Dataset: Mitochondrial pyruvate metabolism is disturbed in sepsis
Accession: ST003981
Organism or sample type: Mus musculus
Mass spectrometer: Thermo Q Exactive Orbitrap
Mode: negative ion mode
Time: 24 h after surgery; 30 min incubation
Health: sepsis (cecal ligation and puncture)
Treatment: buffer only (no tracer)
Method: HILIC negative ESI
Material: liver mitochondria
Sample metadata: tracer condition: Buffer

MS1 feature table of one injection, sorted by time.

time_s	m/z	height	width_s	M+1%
100	92.326	4.6e5	10	-
100	221.066	4.2e6	15	-
100	87.045	2.4e6	5	-
100	113.024	1.6e6	5	-
100	71.013	5.2e5	4	-
101	401.117	4.6e6	5	19
101	515.124	5.0e5	8	-
101	545.219	8.4e5	10	-
101	79.957	6.7e5	3	-
101	342.098	4.9e5	5	-
101	788.265	4.8e5	11	-
102	101.024	2.1e6	5	-
102	99.147	1.1e6	4	-
102	683.272	8.4e5	7	-
102	683.280	5.1e5	4	-
102	73.030	4.7e5	3	-
102	115.920	1.3e6	4	-
102	158.939	1.3e6	2	-
102	141.019	8.1e5	6	-
102	82.585	4.6e5	3	-
103	829.290	4.7e5	8	-
104	113.024	1.9e6	6	-
104	166.087	1.6e6	6	-
104	137.547	9.7e5	10	-
104	208.054	5.9e5	3	-
104	529.224	5.0e5	10	-
104	527.209	4.6e5	7	-
104	586.246	4.4e5	8	-
104	473.059	4.2e6	14	17
104	101.024	3.3e6	4	-
104	208.059	3.2e6	5	-
104	159.030	1.7e6	7	-
104	131.035	1.5e6	9	-
104	208.057	1.5e6	4	-
104	130.944	1.4e6	7	-
104	99.009	1.4e6	11	-
104	458.186	1.3e6	15	22
104	211.063	1.2e6	4	-
104	100.933	9.5e5	18	-
104	208.055	8.0e5	9	-
104	99.259	7.1e5	12	-
104	222.069	5.3e5	9	-
104	149.045	5.1e5	10	-
104	118.051	4.2e5	7	-
105	116.928	3.7e6	6	-
105	75.916	5.7e6	7	-
105	550.158	5.7e6	10	20
105	550.201	4.7e6	6	19
105	79.957	2.8e6	5	-
105	609.188	8.3e5	3	-
105	267.072	7.0e5	5	-
105	71.013	6.1e5	13	-
105	429.153	4.5e5	13	-
106	99.147	2.5e6	6	-
106	554.192	7.1e5	9	-
106	99.146	6.6e5	7	-
106	419.131	5.7e5	6	-
106	808.236	4.5e5	11	-
106	79.957	3.1e6	3	-
106	235.973	2.7e6	5	-
106	210.071	9.5e5	71	-
106	341.092	9.3e5	9	-
107	550.131	6.4e5	6	-
107	151.026	4.2e5	3	-
108	89.024	2.0e6	13	-
108	432.116	5.5e5	15	-
108	180.087	4.7e6	4	-
108	99.147	2.8e6	7	-
108	208.071	1.6e6	13	17
109	156.103	1.4e6	5	-
109	179.056	2.6e6	87	-
109	360.096	7.1e5	10	-
109	203.055	6.5e5	29	-
109	147.030	5.5e5	11	-
109	896.298	5.5e5	7	-
110	459.043	3.2e6	21	19
110	119.035	2.4e6	14	-
110	401.116	1.7e6	10	-
110	211.063	1.3e6	10	-
110	191.056	7.8e5	11	-
110	493.141	6.1e5	7	38
110	161.045	5.2e6	9	-
110	103.040	1.9e6	9	-
110	115.040	1.7e6	11	-
110	131.035	1.6e6	6	-
110	122.025	1.6e6	13	-
110	121.029	1.5e6	10	-
110	239.076	6.6e5	33	-
110	162.019	4.6e5	174	-
111	208.069	3.4e6	14	25
111	208.068	2.9e6	11	-
111	155.071	4.6e5	74	-
113	89.024	2.0e6	17	-
113	103.040	2.0e6	3	-
113	740.140	1.1e6	20	-
113	87.009	1.3e6	185	-
113	765.226	6.5e5	14	32
113	522.182	4.4e5	14	-
114	79.957	3.8e6	12	-
114	209.064	2.7e6	62	-
114	161.045	5.6e6	18	-
114	101.024	3.8e6	88	-
114	113.024	2.5e6	157	-
114	132.923	5.2e5	21	-
115	221.066	3.9e6	5	-
115	400.090	3.8e6	13	16
115	115.921	3.5e6	20	-
115	116.071	1.9e6	22	-
115	121.029	1.8e6	167	-
115	115.040	1.6e6	167	-
115	143.035	1.4e6	198	-
115	130.944	1.3e6	10	-
115	414.106	8.6e5	7	-
116	210.068	3.3e6	68	-
116	147.030	5.7e5	11	-
116	103.040	1.6e6	149	7
116	209.061	1.3e6	61	-
117	180.087	4.8e6	40	-
117	221.066	3.5e6	58	-
117	119.035	2.4e6	82	-
117	166.087	1.8e6	153	-
117	75.009	1.8e6	93	-
117	79.956	5.3e5	6	-
117	159.030	2.5e6	90	-
117	71.014	6.8e5	18	-
117	192.087	6.1e5	88	-
118	607.097	1.4e6	19	-
118	221.957	6.8e5	5	-
118	236.970	4.2e6	5	-
118	483.132	1.5e6	16	-
118	632.183	6.9e5	21	28
118	398.025	5.6e5	14	-
118	240.969	5.2e5	21	-
119	458.046	3.1e6	14	9
119	457.048	1.7e6	14	-
119	490.159	1.2e6	15	-
119	739.143	7.5e5	13	-
120	517.070	8.2e5	14	13
121	291.987	5.9e5	54	-
122	143.108	4.4e5	156	-
123	212.074	1.2e7	23	-
124	234.975	1.3e7	10	-
124	177.040	1.0e6	170	-
124	370.921	6.3e5	37	-
125	236.970	5.6e6	7	-
125	221.957	1.1e6	8	-
125	606.100	8.7e5	24	-
125	781.232	5.6e5	29	-
125	147.030	5.2e5	7	-
126	411.934	5.7e5	43	-
127	208.059	3.1e6	8	-
128	208.060	3.0e6	10	-
128	341.102	5.5e5	3	-
129	236.970	6.2e6	4	-
129	79.957	4.3e6	13	-
130	417.135	1.3e7	43	-
130	385.022	3.4e6	51	13
130	534.074	6.7e5	29	41
130	203.103	5.4e5	26	-
130	533.077	5.1e5	33	-
131	369.923	4.9e5	44	-
132	87.045	2.7e6	154	-
132	418.139	1.8e6	42	13
132	578.278	7.3e5	43	-
132	683.125	5.2e5	29	35
133	236.970	6.1e6	5	-
133	148.044	2.1e6	28	-
133	89.024	1.6e6	144	-
133	419.131	1.1e6	40	-
133	232.974	5.9e5	76	-
134	147.030	4.5e5	9	-
136	384.025	2.8e6	69	-
136	236.970	6.6e6	2	-
137	249.977	1.3e6	71	-
138	208.071	1.7e6	6	-
138	208.073	5.0e5	5	-
139	79.957	3.6e6	5	-
140	244.129	5.4e5	31	-
141	147.030	4.6e5	6	-
144	79.957	3.5e6	6	-
145	156.103	2.3e6	83	-
145	156.012	1.9e6	84	-
145	157.123	4.3e5	178	-
146	208.059	2.1e6	10	-
147	79.957	3.5e6	17	-
148	161.045	5.1e6	65	-
148	158.939	1.4e6	112	-
152	546.288	4.6e5	44	29
152	236.970	6.7e6	18	-
152	122.025	1.6e6	163	-
154	472.202	8.0e5	33	-
155	173.093	4.3e5	39	-
156	212.074	1.4e7	20	-
156	238.968	1.1e6	153	-
160	135.031	4.4e5	27	-
166	147.030	4.3e5	9	-
167	131.090	1.9e6	39	-
169	236.970	6.1e6	3	-
169	180.066	2.9e6	45	-
170	187.108	6.8e5	101	-
170	210.999	4.5e5	192	-
172	307.045	1.5e6	39	-
173	236.970	6.3e6	3	-
174	306.047	7.4e5	38	-
175	452.133	7.0e6	36	-
175	208.059	1.6e6	14	-
175	208.060	1.4e6	5	-
177	453.136	1.2e6	35	-
178	236.970	6.4e6	6	-
178	243.061	2.1e6	34	-
178	212.090	8.1e5	38	-
180	147.030	4.7e5	3	-
183	236.970	6.7e6	3	-
184	212.074	1.4e7	6	-
186	236.970	6.3e6	3	-
188	116.928	6.3e6	87	-
188	360.096	4.5e5	48	-
188	130.087	1.2e7	5	-
188	236.970	6.6e6	5	-
188	151.026	2.4e6	34	5
189	212.074	1.4e7	12	-
189	147.030	4.2e5	17	-
190	141.017	7.7e6	9	-
191	155.002	2.6e6	75	-
191	302.232	4.2e5	88	-
193	236.970	6.6e6	4	8
193	217.002	1.9e6	73	-
199	208.059	1.4e6	14	-
202	210.060	8.2e6	31	-
202	236.970	6.3e6	4	-
202	141.017	8.5e6	6	-
202	159.030	1.7e6	57	-
206	236.970	6.2e6	5	-
206	220.959	6.8e5	129	-
209	99.926	4.8e5	141	-
210	236.970	6.2e6	3	-
210	116.928	6.1e6	16	-
210	101.024	2.8e6	67	-
210	221.957	1.5e6	130	-
210	75.009	1.5e6	70	-
210	161.045	4.3e6	17	-
211	177.968	1.1e6	140	-
211	174.934	4.9e5	138	-
213	236.970	6.4e6	3	-
213	271.939	1.2e6	122	-
217	116.928	6.2e6	63	-
218	236.970	6.1e6	8	-
218	115.921	2.9e6	49	-
218	174.954	4.2e5	140	-
223	141.017	8.4e6	10	-
227	141.017	8.8e6	10	-
227	161.045	4.4e6	44	-
227	155.002	2.9e6	75	-
227	117.929	7.7e5	132	-
230	127.001	8.7e5	81	-
233	236.970	5.7e6	8	-
233	317.975	1.2e6	138	-
234	316.977	7.5e5	126	-
240	147.030	4.3e5	17	-
241	236.970	5.3e6	3	-
241	307.988	4.3e6	10	-
241	156.012	1.9e6	55	-
242	211.063	1.0e6	13	-
243	236.970	5.4e6	7	-
243	79.957	3.6e6	4	-
244	307.988	5.5e6	2	-
249	79.957	4.8e6	7	-
252	236.970	4.7e6	5	-
253	235.973	1.4e7	8	-
253	234.975	1.2e7	6	-
255	156.012	1.8e6	10	-
256	307.988	1.1e7	14	-
256	156.103	2.6e6	66	-
259	234.975	1.1e7	5	-
259	236.970	4.4e6	8	-
259	211.063	1.9e6	18	-
259	159.030	1.5e6	7	-
261	115.921	1.4e6	8	-
262	307.988	1.2e7	5	-
262	79.957	7.5e6	7	-
262	156.012	1.6e6	8	-
263	476.144	5.8e5	21	-
264	101.024	2.2e6	2	-
264	208.095	5.6e5	10	-
264	267.072	1.3e6	85	-
265	211.063	1.9e6	6	-
265	87.045	2.6e6	10	-
265	113.024	2.2e6	4	-
266	208.032	5.5e5	17	-
267	79.957	7.8e6	6	-
267	101.024	2.7e6	9	-
267	119.035	2.4e6	75	6
267	75.009	1.5e6	14	-
267	103.040	1.2e6	27	-
268	114.056	2.2e6	81	-
268	211.063	2.0e6	5	-
270	207.985	4.6e5	10	-
271	79.957	8.7e6	4	-
271	307.988	1.3e7	13	-
271	236.970	4.1e6	11	-
271	87.045	2.7e6	8	-
271	156.012	1.9e6	4	-
271	115.921	1.4e6	23	-
272	113.024	2.2e6	4	-
272	159.030	1.6e6	20	-
272	94.030	1.4e6	174	-
272	155.002	2.0e6	3	-
273	234.975	1.1e7	5	-
273	211.063	2.3e6	4	5
273	140.108	1.3e6	74	-
273	161.045	3.9e6	13	-
273	119.035	2.0e6	3	-
273	179.056	1.3e6	13	-
273	89.024	1.2e6	5	-
273	291.070	5.4e5	54	-
273	93.972	4.7e5	32	-
273	147.030	4.3e5	10	-
275	207.984	5.1e5	3	-
276	87.045	2.7e6	6	-
276	155.002	2.0e6	3	-
276	119.035	1.9e6	2	-
276	122.025	1.2e6	3	-
276	177.040	8.2e5	6	-
276	208.143	5.5e5	3	-
278	119.035	2.3e6	2	-
278	131.035	1.4e6	15	-
278	179.056	1.3e6	10	-
279	208.144	5.3e5	6	-
279	79.957	1.1e7	10	-
279	140.108	1.4e6	3	-
280	119.035	1.8e6	2	-
280	85.029	7.9e5	196	-
280	93.972	6.0e5	4	-
280	161.045	3.9e6	5	-
280	211.063	2.8e6	5	-
280	94.030	1.4e6	15	6
280	75.009	1.4e6	4	-
282	156.012	1.8e6	11	-
282	121.029	1.4e6	7	-
282	115.040	1.3e6	5	-
282	164.071	7.9e5	19	-
282	147.030	4.6e5	6	-
283	116.928	3.1e6	8	-
283	113.024	1.9e6	4	-
283	208.069	7.6e6	33	-
283	682.127	9.5e5	61	-
283	210.064	6.0e5	11	-
283	417.120	5.9e5	9	-
284	211.064	2.6e6	4	-
284	114.056	2.2e6	9	-
284	119.035	2.1e6	9	-
284	113.024	2.0e6	7	-
284	89.024	1.2e6	5	-
284	177.040	6.8e5	9	-
285	235.973	7.4e6	8	-
285	209.062	3.3e6	60	-
285	93.972	6.3e5	7	-
287	208.059	9.5e6	6	-
287	79.957	1.2e7	2	-
287	87.045	2.3e6	3	-
287	207.657	5.1e5	9	-
288	161.045	4.0e6	46	-
288	101.024	2.5e6	11	-
288	89.024	1.0e6	4	-
288	147.030	4.6e5	6	-
288	211.063	3.2e6	5	-
288	417.150	4.7e5	6	-
289	156.103	2.9e6	30	-
289	122.025	1.5e6	11	7
289	121.029	1.3e6	7	-
289	534.074	7.9e5	87	-
289	93.972	7.0e5	2	-
290	116.928	2.4e6	5	-
290	114.056	2.2e6	9	-
290	75.009	1.4e6	25	-
290	115.040	1.2e6	8	-
291	101.024	2.3e6	4	-
291	683.125	1.5e6	80	-
291	166.087	1.5e6	10	-
291	140.108	1.3e6	3	-
291	209.073	5.9e5	7	-
291	417.121	7.7e5	9	-
292	87.045	2.8e6	14	-
292	155.002	1.4e6	9	-
292	206.049	9.2e5	54	-
292	535.072	4.3e5	68	-
293	419.140	1.8e6	53	18
293	122.025	1.2e6	4	-
293	103.040	1.0e6	2	-
293	211.063	3.7e6	7	12
293	93.972	8.0e5	10	-
293	222.044	7.7e5	55	-
293	208.084	5.4e5	5	-
294	119.035	1.9e6	6	-
294	87.009	8.3e5	8	-
294	548.284	7.2e5	50	-
295	114.056	2.2e6	4	-
295	140.108	1.4e6	3	-
295	131.035	1.2e6	3	-
295	115.040	1.2e6	3	-
